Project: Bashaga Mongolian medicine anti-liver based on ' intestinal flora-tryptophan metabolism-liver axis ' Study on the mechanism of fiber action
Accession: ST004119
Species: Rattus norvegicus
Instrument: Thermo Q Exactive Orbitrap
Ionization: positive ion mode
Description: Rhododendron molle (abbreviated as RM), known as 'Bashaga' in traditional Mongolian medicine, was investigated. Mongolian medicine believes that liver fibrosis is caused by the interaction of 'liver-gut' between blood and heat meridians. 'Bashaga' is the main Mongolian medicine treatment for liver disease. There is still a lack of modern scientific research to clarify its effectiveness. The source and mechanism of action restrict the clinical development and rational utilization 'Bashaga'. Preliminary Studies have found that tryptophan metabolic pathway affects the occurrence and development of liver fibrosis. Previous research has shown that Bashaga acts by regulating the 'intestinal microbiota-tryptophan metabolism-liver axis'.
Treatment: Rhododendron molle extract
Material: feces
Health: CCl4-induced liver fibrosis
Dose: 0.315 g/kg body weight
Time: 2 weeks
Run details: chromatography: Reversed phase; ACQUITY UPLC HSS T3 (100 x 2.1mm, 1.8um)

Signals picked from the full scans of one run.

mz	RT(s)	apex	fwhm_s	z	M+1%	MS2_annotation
597.3639	346	1.9e8	8	1	36
180.1018	346	1.6e7	8	1	10	C10H14NO2+
282.2789	348	3.3e7	8	1	18
300.2894	348	2.3e7	8	1	18
473.3258	350	1.3e7	11	1	31	C29H45O5+
421.3059	350	5.7e6	11	1	24
450.4050	352	5.2e6	11	1	31	C27H52N3O2+
111.0206	352	4.8e6	40	-	-
501.3207	354	2.0e7	9	1	33
483.3101	354	5.9e6	9	1	32	C30H43O5+
437.3046	354	2.9e6	13	1	34	C29H41O3+
391.2839	356	1.1e8	8	1	26
373.2734	356	3.2e7	13	1	25
469.3310	356	7.1e6	15	1	36	C30H45O4+
487.3415	356	6.8e6	15	1	32
470.2959	356	2.9e6	11	-	-
451.3203	356	2.8e6	13	1	35
135.0805	359	4.5e6	15	1	10	C9H11O+
302.3052	361	1.9e8	11	1	20
355.2629	361	2.0e7	15	1	24
297.2424	361	1.7e7	9	1	22
284.2946	361	1.4e7	11	1	19
279.2317	361	1.3e7	11	1	21	C18H31O2+
315.2527	361	6.7e6	9	1	21
337.2347	361	6.1e6	9	1	18
332.3156	361	3.3e6	9	-	-	C19H42NO3+
226.1225	361	3.0e6	9	-	-	C15H16NO+
337.2519	361	2.7e6	11	1	21
330.3000	367	5.4e6	11	1	21	C19H40NO3+
425.3410	369	3.5e7	11	1	30	C29H45O2+
407.3306	369	7.5e6	11	1	29	C29H43O+
423.3255	369	6.5e6	11	1	28
367.2993	369	6.0e6	9	1	24	C26H39O+
256.2997	369	3.8e6	13	1	25	C17H38N [M]+
441.3363	371	1.3e7	11	1	32	C29H45O3+
443.3519	371	1.1e7	11	1	28	C29H47O3+
483.3443	371	6.7e6	11	1	34
311.1850	371	6.6e6	11	1	17
177.1638	371	4.8e6	11	-	-
459.3474	371	3.3e6	9	1	35
894.7281	371	3.1e6	15	1	59
357.2785	374	2.5e8	15	1	26
375.2891	374	2.9e7	9	1	27
339.2680	374	1.8e7	15	1	22	C24H35O+
669.4902	374	1.4e7	9	1	37
457.3310	374	1.3e7	9	1	33	C29H45O4+
426.2612	374	8.6e6	11	1	21
439.3204	374	8.4e6	9	1	30	C29H43O3+
299.2579	374	5.5e6	11	1	17	C18H35O3+
647.5084	374	3.6e6	9	1	42
339.2519	374	3.3e6	11	1	17
298.3467	376	2.6e7	9	1	19	C20H44N+
453.3361	376	4.9e6	9	1	31	C30H45O3+
471.3468	376	3.1e6	9	1	25
418.3310	376	3.0e6	9	1	28
335.2578	378	3.3e6	9	-	-
300.2895	380	2.2e7	9	1	18
343.2630	380	4.7e6	11	1	26
487.3415	380	3.7e6	11	-	-
391.2839	382	6.3e7	9	1	25
376.2591	382	5.8e7	11	1	22
316.3209	382	4.7e7	11	1	19
373.2734	382	4.2e7	9	1	26
355.2629	382	3.0e7	9	1	24
413.2658	382	2.0e7	9	1	26
398.2411	382	8.1e6	9	1	19
803.5420	382	6.8e6	6	1	54
309.2575	382	6.3e6	9	1	21
409.3423	382	4.9e6	9	1	25	C24H45N2O3+
102.0343	382	3.9e6	84	-	-
337.2523	382	3.1e6	9	1	26
323.2216	386	3.0e6	9	-	-	C19H31O4+
415.2113	389	4.3e6	11	1	26
528.3376	391	2.8e6	11	1	25	C24H50NO11+
111.0206	393	5.4e6	24	-	-
286.3104	395	6.1e6	13	1	20
455.3154	397	8.6e6	9	1	31	C29H43O4+
437.3049	397	5.2e6	9	1	32	C29H41O3+
297.2423	400	4.6e6	9	1	19
405.3111	402	2.8e6	13	1	21
443.3519	404	2.4e7	11	1	32
440.2769	404	2.3e7	13	1	22
425.3411	404	1.7e7	15	1	33
483.3442	404	1.3e7	9	1	30
423.3252	404	1.2e7	17	1	30	C29H43O2+
407.3303	404	3.6e6	17	1	34	C29H43O+
367.2994	404	2.8e6	9	1	30	C26H39O+
441.3360	406	3.8e7	13	1	30	C29H45O3+
459.3465	406	2.0e7	9	1	32	C29H47O4+
373.2735	406	1.5e7	15	-	-
328.3207	406	7.9e6	9	1	23
310.3101	406	6.7e6	9	1	22
473.3259	406	5.7e6	11	1	32	C29H45O5+
177.1638	406	4.2e6	13	1	13
118.0654	406	3.2e6	11	-	-
385.3422	406	3.0e6	9	1	20	C22H45N2O3+
413.3411	406	2.9e6	9	1	28
183.0805	408	3.1e7	11	1	14
209.1536	415	4.4e6	9	1	16	C13H21O2+
219.1743	417	3.1e6	11	1	16
427.3568	419	6.9e7	9	1	32	C29H47O2+
409.3461	419	2.0e7	9	1	31
445.3674	419	7.1e6	9	1	32	C29H49O3+
139.9879	419	4.7e6	82	1	5
455.3152	421	5.6e6	11	1	30	C29H43O4+
260.0739	421	5.1e6	7	-	-
330.3364	421	4.8e6	9	1	24
316.3207	421	4.0e6	11	1	20	C19H42NO2+
111.0206	423	6.9e6	26	-	-
441.3360	428	1.5e7	19	1	36	C29H45O3+
478.2924	428	4.1e6	10	1	37
582.3415	428	3.8e6	10	1	38
339.2679	430	1.7e8	10	1	25
375.2889	430	7.8e7	10	1	26
215.1793	430	2.5e7	10	1	18	C16H23+
243.2105	430	2.3e7	10	1	19	C18H27+
195.1379	430	1.6e7	10	1	10	C12H19O2+
357.2552	430	1.5e7	10	1	26
604.3236	430	1.4e7	10	1	37
247.1691	430	1.2e7	10	1	14	C16H23O2+
275.2003	430	1.1e7	10	1	15	C18H27O2+
135.1168	430	1.1e7	10	1	13
189.1637	430	1.1e7	10	1	22
175.1481	430	1.1e7	10	1	15	C13H19+
839.5101	430	1.0e7	8	1	38
147.1168	430	1.0e7	10	1	7
161.1324	430	9.8e6	10	1	10
203.1794	430	9.0e6	10	1	13
133.1012	430	8.7e6	10	-	-
261.1847	430	8.3e6	10	1	21
119.0858	430	6.8e6	10	-	-
118.0653	430	6.7e6	10	-	-
207.1379	430	6.6e6	10	1	9
415.3196	430	6.5e6	10	1	28
149.1325	430	6.5e6	10	-	-
531.2723	430	6.5e6	12	1	37
357.2487	430	5.9e6	10	-	-
301.2157	430	5.2e6	10	-	-
121.1014	430	5.2e6	10	-	-
490.2459	430	4.5e6	12	1	34
473.3236	430	4.4e6	8	1	23
426.3569	430	4.4e6	12	-	-
249.1848	430	4.3e6	10	-	-
146.0600	430	4.2e6	12	-	-
393.2996	430	3.7e6	8	-	-
107.0856	430	3.7e6	8	-	-
297.2573	430	3.6e6	6	-	-
431.2562	430	3.4e6	8	-	-
358.3309	430	3.2e6	8	-	-
468.3678	430	3.0e6	8	-	-
287.2001	430	2.9e6	10	-	-
177.1273	430	2.9e6	10	-	-
209.1535	430	2.9e6	10	-	-
167.1067	430	2.9e6	10	-	-
357.2785	432	2.3e9	10	1	27
785.5913	432	9.1e8	10	1	55
807.5729	432	1.1e8	10	1	52
415.2812	432	5.5e7	10	1	28
767.5809	432	4.4e7	8	1	49
321.2574	432	2.7e7	10	1	28	C24H33+
229.1949	432	1.4e7	10	1	22	C17H25+
221.1535	432	1.1e7	10	1	15	C14H21O2+
201.1637	432	7.5e6	10	1	14
181.1222	432	5.6e6	10	-	-
263.2004	432	5.3e6	10	-	-
235.1690	432	5.1e6	10	1	13
159.1168	432	5.1e6	10	-	-
163.1480	432	4.6e6	10	-	-
145.1012	432	3.9e6	10	1	10
286.2559	432	3.9e6	12	1	13
187.1481	432	3.4e6	10	-	-
410.3266	432	3.4e6	8	-	-
608.4180	432	3.4e6	8	2	108
823.5416	432	3.4e6	10	1	50
399.3578	432	3.4e6	10	-	-
456.3069	432	2.9e6	8	-	-
211.1480	432	2.9e6	8	-	-
131.0856	432	2.7e6	8	-	-
520.3395	434	1.4e7	10	1	26	LPC 18:2, C26H50NO7P [M+H]+
542.3213	434	1.2e7	6	1	24
357.2971	434	3.9e6	14	-	-
373.2734	436	2.8e7	8	1	24
355.2632	436	2.7e7	10	1	26
408.3105	436	1.5e7	8	1	26
413.2657	436	1.3e7	8	1	26
783.5757	436	1.1e7	6	1	48
423.3253	436	7.1e6	19	1	30	C29H43O2+
337.2524	436	4.4e6	8	1	24
473.2402	436	3.2e6	8	-	-
805.5581	436	3.1e6	10	1	48
427.3571	438	1.2e7	8	1	34	C29H47O2+
500.2593	438	9.2e6	8	1	27
149.0962	438	8.3e6	11	1	9
409.3461	438	6.4e6	8	1	32
263.1641	438	3.9e6	6	-	-
110.0204	440	3.6e6	13	-	-
313.2735	444	4.1e6	11	1	20
457.3310	446	8.4e7	9	1	32
439.3205	446	7.0e6	9	1	29	C29H43O3+
411.3256	446	4.0e6	11	1	32
